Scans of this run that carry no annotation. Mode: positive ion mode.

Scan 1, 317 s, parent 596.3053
mz <- c(98.001, 124.070, 133.079, 155.020, 156.039, 169.073, 180.094, 181.097, 187.081, 188.085, 195.049, 213.060, 250.149, 251.151, 266.123, 268.159, 269.161, 284.131, 285.135, 285.184, 286.188, 303.158, 304.161, 312.126, 313.128, 343.150, 344.159, 345.165, 375.192, 392.218, 399.313, 410.228, 411.231, 468.230, 470.251, 596.307)
intensity <- c(61, 58, 31, 194, 31, 45, 1000, 114, 172, 20, 20, 191, 157, 37, 36, 109, 25, 370, 55, 223, 48, 385, 86, 110, 20, 32, 33, 24, 38, 31, 25, 91, 28, 31, 34, 44)

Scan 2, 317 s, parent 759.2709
mz <- c(98.000, 133.079, 209.063, 458.189, 529.205, 573.194, 574.197, 575.195, 576.209, 586.224, 587.228, 657.246, 701.231, 702.233, 703.233, 704.233, 759.271)
intensity <- c(10, 6, 9, 11, 11, 240, 78, 22, 14, 30, 10, 14, 471, 188, 76, 21, 1000)

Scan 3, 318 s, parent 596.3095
mz <- c(73.026, 80.051, 87.039, 89.056, 98.000, 102.061, 124.070, 133.081, 146.087, 155.022, 164.066, 166.083, 169.072, 177.104, 180.095, 181.097, 182.101, 187.083, 213.061, 250.152, 268.161, 284.134, 285.134, 285.187, 303.160, 304.164, 305.170, 312.125, 343.155, 344.160, 345.164, 375.193, 410.231, 468.233, 470.248, 596.309)
intensity <- c(14, 17, 23, 72, 30, 29, 73, 71, 17, 62, 17, 24, 14, 38, 1000, 139, 18, 41, 63, 53, 29, 91, 21, 45, 418, 93, 15, 26, 58, 73, 26, 20, 25, 39, 30, 19)

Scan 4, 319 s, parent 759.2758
mz <- c(73.024, 80.050, 87.040, 89.055, 102.062, 113.055, 117.086, 124.075, 131.063, 133.080, 144.072, 146.087, 166.083, 168.099, 177.105, 178.108, 188.096, 209.063, 221.129, 232.121, 303.160, 392.188, 458.190, 529.211, 573.199, 574.201, 575.196, 586.230, 587.240, 657.248, 701.112, 701.235, 702.240, 703.235, 704.234, 759.276)
intensity <- c(10, 14, 13, 62, 29, 8, 8, 38, 8, 80, 14, 25, 15, 11, 47, 8, 15, 8, 8, 12, 8, 8, 8, 8, 247, 92, 22, 32, 8, 12, 7, 506, 221, 78, 20, 1000)

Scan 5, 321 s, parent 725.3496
mz <- c(73.024, 80.051, 87.041, 89.055, 102.061, 120.075, 124.076, 133.080, 138.031, 140.047, 141.050, 144.071, 146.088, 166.084, 169.072, 171.088, 172.092, 177.105, 195.050, 197.067, 198.070, 250.149, 266.123, 268.139, 269.141, 270.134, 285.186, 294.118, 296.133, 297.136, 311.164, 312.171, 410.232, 430.221, 431.224, 432.227)
intensity <- c(29, 37, 44, 154, 79, 35, 105, 167, 39, 263, 30, 39, 67, 39, 76, 517, 59, 124, 84, 629, 52, 89, 120, 1000, 174, 47, 33, 57, 363, 53, 191, 42, 43, 654, 186, 27)

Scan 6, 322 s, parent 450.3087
mz <- c(210.058, 252.079, 339.088, 353.103, 354.108, 355.111, 433.027, 434.030, 435.026, 436.028)
intensity <- c(30, 13, 36, 1000, 286, 36, 236, 46, 164, 25)

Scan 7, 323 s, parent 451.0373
mz <- c(144.049, 210.059, 211.064, 252.079, 271.089, 336.077, 339.088, 353.103, 354.107, 355.111, 433.027, 434.030, 435.025, 436.028)
intensity <- c(11, 52, 10, 14, 12, 15, 42, 1000, 332, 39, 155, 40, 152, 24)

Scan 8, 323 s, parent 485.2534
mz <- c(156.005, 162.107, 163.108, 207.093, 324.155, 342.160, 353.106, 354.110, 425.287, 426.187, 433.032, 483.207)
intensity <- c(110, 1000, 128, 51, 95, 62, 73, 73, 62, 57, 89, 51)

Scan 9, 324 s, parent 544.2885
mz <- c(69.030, 89.055, 102.063, 103.035, 108.037, 113.055, 113.102, 120.075, 124.074, 129.064, 133.080, 146.091, 155.069, 156.005, 162.106, 163.110, 164.110, 180.096, 200.133, 202.151, 217.159, 241.092, 341.179, 353.110, 375.162, 383.189, 384.190, 392.189, 393.192, 403.176, 417.188, 418.197, 435.025, 485.219, 486.222, 511.292)
intensity <- c(83, 37, 26, 26, 21, 110, 20, 18, 23, 27, 54, 50, 21, 406, 1000, 91, 28, 33, 21, 51, 25, 118, 62, 43, 23, 46, 21, 259, 27, 28, 20, 56, 38, 106, 62, 26)

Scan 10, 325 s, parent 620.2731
mz <- c(98.002, 113.065, 133.080, 167.111, 168.114, 195.105, 196.109, 211.124, 212.131, 250.150, 264.107, 265.111, 292.103, 393.960, 415.958, 455.973, 475.980, 477.975, 539.992, 558.000, 576.282, 620.271)
intensity <- c(23, 15, 14, 1000, 112, 392, 44, 11, 33, 13, 190, 34, 36, 14, 11, 13, 15, 25, 68, 24, 19, 28)

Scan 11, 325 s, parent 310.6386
mz <- c(85.073, 91.046, 98.001, 99.003, 105.065, 111.052, 112.057, 113.066, 116.011, 117.065, 120.075, 125.068, 129.063, 132.075, 154.114, 167.080, 167.112, 168.114, 176.100, 195.105, 250.150)
intensity <- c(24, 34, 333, 30, 21, 18, 47, 156, 33, 70, 37, 48, 22, 19, 16, 15, 1000, 131, 29, 33, 67)

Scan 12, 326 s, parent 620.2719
mz <- c(89.055, 98.001, 113.055, 124.075, 133.080, 140.046, 167.111, 168.113, 171.089, 177.105, 195.106, 196.108, 197.068, 226.045, 250.149, 264.108, 268.138, 269.930, 289.932, 292.099, 296.132, 331.943, 351.950, 393.960, 413.964, 415.959, 455.974, 457.969, 462.228, 475.979, 477.977, 478.976, 539.990, 540.995, 558.003, 559.005)
intensity <- c(54, 42, 40, 40, 59, 129, 1000, 89, 158, 33, 378, 31, 183, 90, 33, 195, 223, 45, 41, 41, 51, 55, 64, 87, 74, 79, 115, 36, 83, 129, 223, 31, 588, 85, 130, 34)

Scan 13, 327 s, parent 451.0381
mz <- c(98.001, 99.995, 120.077, 133.096, 138.033, 140.046, 143.077, 143.987, 155.022, 159.109, 169.071, 187.080, 195.053, 210.060, 211.064, 213.047, 213.155, 250.152, 251.157, 271.088, 284.133, 304.068, 316.069, 339.086, 347.143, 353.103, 354.109, 355.110, 373.083, 413.255, 413.294, 417.226, 433.029, 434.030, 435.024, 436.027)
intensity <- c(104, 17, 29, 29, 28, 17, 22, 25, 71, 17, 53, 22, 22, 48, 17, 37, 32, 75, 38, 17, 34, 19, 24, 29, 17, 1000, 306, 31, 21, 66, 73, 17, 114, 33, 131, 25)

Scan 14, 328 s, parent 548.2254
mz <- c(69.030, 70.034, 86.055, 92.046, 95.045, 108.039, 113.054, 113.102, 130.067, 146.090, 156.005, 157.007, 158.002, 164.098, 166.081, 180.097, 200.135, 201.148, 202.152, 220.159, 241.092, 242.093, 245.156, 246.159, 261.151, 299.146, 312.049, 357.154, 359.209, 367.120, 391.211, 392.186, 393.189, 394.189, 545.333, 546.348)
intensity <- c(188, 26, 74, 40, 27, 58, 275, 32, 24, 66, 1000, 128, 31, 44, 27, 79, 26, 31, 107, 53, 279, 53, 143, 24, 36, 28, 47, 25, 25, 51, 25, 343, 111, 41, 66, 28)

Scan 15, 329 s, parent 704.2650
mz <- c(69.030, 73.024, 80.051, 89.056, 95.046, 102.064, 113.054, 114.058, 120.076, 124.075, 133.080, 144.071, 146.088, 155.094, 166.081, 167.112, 177.105, 181.983, 183.050, 195.050, 195.109, 199.994, 202.152, 254.129, 263.113, 285.079, 312.043, 313.050, 314.045, 397.130, 398.131, 399.122, 436.178, 548.224, 549.226, 550.230)
intensity <- c(447, 64, 42, 129, 44, 78, 1000, 94, 92, 163, 225, 95, 71, 40, 39, 115, 63, 97, 57, 37, 66, 59, 42, 62, 34, 43, 350, 66, 35, 297, 81, 39, 59, 894, 299, 87)

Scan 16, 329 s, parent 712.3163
mz <- c(89.056, 120.075, 124.074, 133.080, 138.032, 140.047, 141.048, 144.070, 169.072, 171.088, 172.092, 173.086, 177.105, 195.050, 197.067, 198.071, 199.061, 233.123, 250.149, 266.122, 267.126, 268.139, 269.142, 270.136, 276.129, 294.117, 296.132, 297.135, 311.166, 317.047, 392.188, 417.188, 418.191, 419.194, 553.235, 554.238)
intensity <- c(45, 34, 34, 96, 65, 274, 42, 27, 128, 462, 47, 24, 56, 141, 667, 70, 31, 29, 117, 235, 45, 1000, 141, 45, 24, 96, 412, 70, 41, 41, 40, 306, 89, 26, 70, 27)

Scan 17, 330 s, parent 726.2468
mz <- c(73.025, 89.055, 102.064, 120.076, 124.075, 129.065, 133.080, 140.047, 141.050, 144.071, 146.089, 155.092, 168.100, 171.088, 172.090, 173.082, 177.106, 197.067, 198.068, 199.064, 233.124, 250.152, 251.150, 268.139, 269.143, 270.137, 271.140, 296.133, 297.138, 311.163, 329.175, 375.196, 428.205, 429.206, 570.209, 726.248)
intensity <- c(34, 78, 44, 56, 32, 33, 146, 250, 50, 57, 38, 32, 49, 450, 70, 23, 54, 603, 70, 40, 41, 104, 26, 1000, 191, 68, 27, 366, 96, 57, 42, 25, 481, 190, 101, 267)

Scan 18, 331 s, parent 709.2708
mz <- c(89.055, 113.056, 124.075, 133.079, 140.046, 157.127, 167.111, 168.114, 171.088, 177.106, 184.138, 195.050, 195.105, 197.066, 198.069, 250.149, 254.177, 255.178, 263.165, 264.106, 268.139, 269.141, 282.171, 296.132, 297.134, 317.048, 318.053, 353.174, 392.187, 393.189, 426.169, 535.228, 553.233, 554.235, 620.268, 706.251)
intensity <- c(73, 145, 68, 91, 261, 176, 809, 66, 500, 70, 130, 61, 214, 672, 64, 101, 149, 50, 87, 126, 1000, 131, 167, 414, 77, 286, 59, 60, 135, 59, 60, 70, 321, 138, 53, 54)

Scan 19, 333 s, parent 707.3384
mz <- c(87.087, 98.001, 113.066, 133.080, 140.047, 141.096, 157.127, 158.130, 167.111, 168.114, 169.074, 171.088, 184.137, 185.140, 195.105, 196.108, 197.067, 250.151, 254.121, 254.177, 255.180, 264.106, 265.110, 266.123, 268.138, 282.171, 283.172, 292.102, 296.132, 347.146, 365.155, 426.171, 507.234, 576.287, 620.272, 621.273)
intensity <- c(20, 37, 81, 20, 31, 20, 234, 32, 1000, 112, 22, 65, 172, 25, 231, 27, 75, 47, 15, 183, 38, 99, 18, 24, 111, 135, 23, 36, 43, 17, 17, 59, 17, 15, 42, 31)

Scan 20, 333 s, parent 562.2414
mz <- c(69.030, 86.093, 98.001, 106.058, 113.054, 120.074, 122.055, 124.074, 133.080, 140.047, 146.090, 156.004, 170.020, 171.024, 171.084, 172.017, 197.066, 202.153, 203.152, 219.180, 237.191, 241.091, 245.152, 255.109, 263.163, 268.140, 296.132, 299.129, 337.225, 388.188, 406.203, 407.201, 408.200, 431.231, 559.313, 560.330)
intensity <- c(247, 117, 182, 51, 321, 81, 198, 70, 53, 72, 85, 133, 1000, 99, 67, 83, 76, 121, 69, 61, 115, 56, 55, 174, 134, 84, 85, 81, 112, 50, 820, 148, 125, 64, 116, 81)

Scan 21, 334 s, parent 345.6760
mz <- c(70.990, 91.050, 105.063, 117.065, 120.073, 128.059, 129.063, 140.047, 141.049, 171.088, 173.087, 197.067, 198.071, 250.151, 258.144, 268.136)
intensity <- c(46, 167, 71, 49, 57, 79, 76, 1000, 56, 86, 52, 135, 42, 396, 116, 60)

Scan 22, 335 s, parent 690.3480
mz <- c(73.023, 89.055, 102.062, 120.075, 124.076, 128.066, 133.079, 134.086, 140.046, 155.062, 171.088, 172.089, 173.080, 197.067, 198.071, 199.061, 230.110, 233.123, 250.150, 251.150, 258.139, 260.120, 268.138, 269.143, 296.133, 297.135, 360.184, 361.185, 377.211, 378.206, 395.220, 396.223, 410.195, 476.276, 503.260, 687.414)
intensity <- c(38, 73, 39, 43, 51, 67, 180, 49, 336, 38, 572, 68, 43, 716, 50, 50, 77, 53, 301, 39, 242, 94, 1000, 173, 376, 56, 211, 41, 290, 130, 774, 251, 44, 77, 48, 40)

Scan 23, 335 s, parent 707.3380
mz <- c(69.029, 89.056, 113.054, 133.081, 140.047, 146.087, 156.005, 157.127, 167.110, 168.110, 169.074, 171.089, 184.136, 195.051, 195.106, 197.067, 241.091, 242.093, 245.154, 250.149, 254.178, 266.122, 268.138, 269.143, 294.116, 296.131, 357.154, 374.177, 375.185, 392.188, 393.194, 413.253, 418.169, 542.247, 548.225, 549.231)
intensity <- c(178, 115, 700, 188, 203, 155, 1000, 100, 556, 83, 115, 280, 90, 190, 94, 490, 890, 113, 154, 117, 159, 204, 656, 115, 111, 340, 88, 345, 112, 721, 299, 278, 91, 119, 574, 213)

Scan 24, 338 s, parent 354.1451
mz <- c(70.991, 72.077, 91.050, 98.001, 99.004, 99.997, 105.064, 115.049, 117.065, 118.068, 120.076, 129.065, 131.080, 132.075, 140.047, 141.050, 142.043, 145.095, 146.090, 155.078, 157.074, 158.090, 159.098, 169.072, 176.100, 183.052, 184.054, 250.150, 251.153, 254.122, 266.146, 268.160, 269.164, 285.187, 309.248, 347.147)
intensity <- c(28, 22, 60, 763, 47, 30, 31, 15, 133, 16, 114, 42, 32, 16, 1000, 97, 31, 28, 27, 15, 24, 26, 22, 31, 17, 413, 47, 821, 169, 18, 16, 214, 41, 60, 21, 20)

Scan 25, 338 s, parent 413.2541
mz <- c(107.082, 121.095, 139.107, 155.067, 289.204, 397.300, 411.238, 413.253)
intensity <- c(11, 11, 9, 10, 13, 11, 286, 1000)

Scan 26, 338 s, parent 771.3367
mz <- c(120.076, 138.032, 140.047, 141.050, 169.073, 171.089, 172.091, 195.052, 197.067, 198.071, 250.150, 266.123, 267.126, 268.139, 269.143, 270.137, 285.187, 286.188, 294.118, 296.133, 297.137, 298.129, 301.181, 311.166, 312.167, 329.175, 383.184, 410.230, 411.236, 428.205, 476.207, 477.211, 478.206, 580.315, 581.319, 596.310)
intensity <- c(25, 35, 229, 26, 74, 495, 45, 113, 503, 65, 111, 186, 29, 1000, 154, 44, 162, 25, 90, 446, 67, 26, 41, 205, 53, 88, 40, 151, 38, 42, 395, 134, 35, 64, 27, 24)

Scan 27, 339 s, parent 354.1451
mz <- c(70.992, 72.077, 91.050, 98.001, 99.005, 99.998, 105.065, 117.065, 118.067, 120.076, 121.079, 126.031, 129.066, 131.079, 132.075, 140.047, 141.050, 142.043, 143.077, 146.089, 155.078, 157.072, 158.090, 169.073, 183.051, 184.054, 197.064, 211.140, 250.151, 251.154, 268.161, 269.164, 285.187, 295.173, 335.225, 347.150)
intensity <- c(60, 33, 77, 795, 53, 34, 33, 127, 18, 122, 23, 23, 29, 30, 31, 1000, 106, 39, 22, 39, 20, 26, 43, 30, 376, 27, 19, 17, 773, 185, 158, 40, 38, 20, 19, 21)

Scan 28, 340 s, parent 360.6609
mz <- c(70.992, 81.065, 91.051, 93.068, 95.082, 98.001, 107.081, 109.096, 115.027, 117.064, 120.076, 121.095, 129.065, 131.080, 132.075, 133.098, 135.111, 140.047, 141.050, 142.044, 149.127, 159.110, 163.140, 171.089, 181.114, 189.155, 197.067, 198.071, 203.173, 209.145, 213.156, 250.150, 251.154, 268.160, 276.129, 311.166)
intensity <- c(26, 33, 81, 25, 66, 77, 44, 49, 26, 51, 116, 72, 36, 27, 23, 29, 83, 1000, 83, 38, 118, 29, 63, 234, 21, 31, 167, 28, 24, 21, 29, 360, 88, 79, 21, 28)

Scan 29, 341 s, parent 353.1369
mz <- c(70.993, 91.049, 98.001, 99.001, 99.997, 105.064, 116.009, 117.065, 118.068, 120.075, 121.082, 126.032, 129.065, 131.082, 138.031, 139.031, 140.045, 145.096, 146.091, 155.078, 158.091, 159.104, 169.075, 181.035, 183.050, 250.151, 251.151, 268.160, 269.162, 285.184, 286.187, 295.170, 347.154, 348.147)
intensity <- c(34, 71, 829, 48, 47, 45, 31, 145, 39, 127, 32, 108, 92, 31, 891, 42, 78, 29, 40, 36, 38, 24, 26, 262, 56, 1000, 146, 184, 33, 89, 28, 41, 28, 25)

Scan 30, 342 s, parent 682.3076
mz <- c(117.064, 120.076, 129.064, 138.031, 140.047, 141.050, 142.044, 169.072, 171.088, 172.090, 173.084, 195.051, 197.067, 198.069, 199.064, 222.069, 233.125, 245.119, 250.150, 251.152, 266.122, 268.138, 269.141, 270.136, 276.128, 294.116, 296.132, 297.135, 298.131, 311.164, 369.170, 375.194, 387.179, 388.182, 392.189, 494.213)
intensity <- c(29, 29, 18, 33, 388, 36, 20, 36, 561, 59, 20, 67, 847, 87, 36, 18, 25, 18, 105, 24, 84, 1000, 168, 50, 23, 42, 341, 64, 25, 20, 18, 17, 263, 61, 28, 23)

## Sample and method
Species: Homo sapiens
Instrument: maXis
Study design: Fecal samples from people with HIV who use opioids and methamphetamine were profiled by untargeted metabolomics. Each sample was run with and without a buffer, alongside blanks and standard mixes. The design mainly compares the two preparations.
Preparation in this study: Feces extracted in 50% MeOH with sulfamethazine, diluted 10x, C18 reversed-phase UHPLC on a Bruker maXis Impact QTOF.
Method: C18 RP-UHPLC, Bruker maXis Impact
Treatment: no buffer
Clinical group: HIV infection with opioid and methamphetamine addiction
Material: feces
Extract: 50% methanol
Dataset: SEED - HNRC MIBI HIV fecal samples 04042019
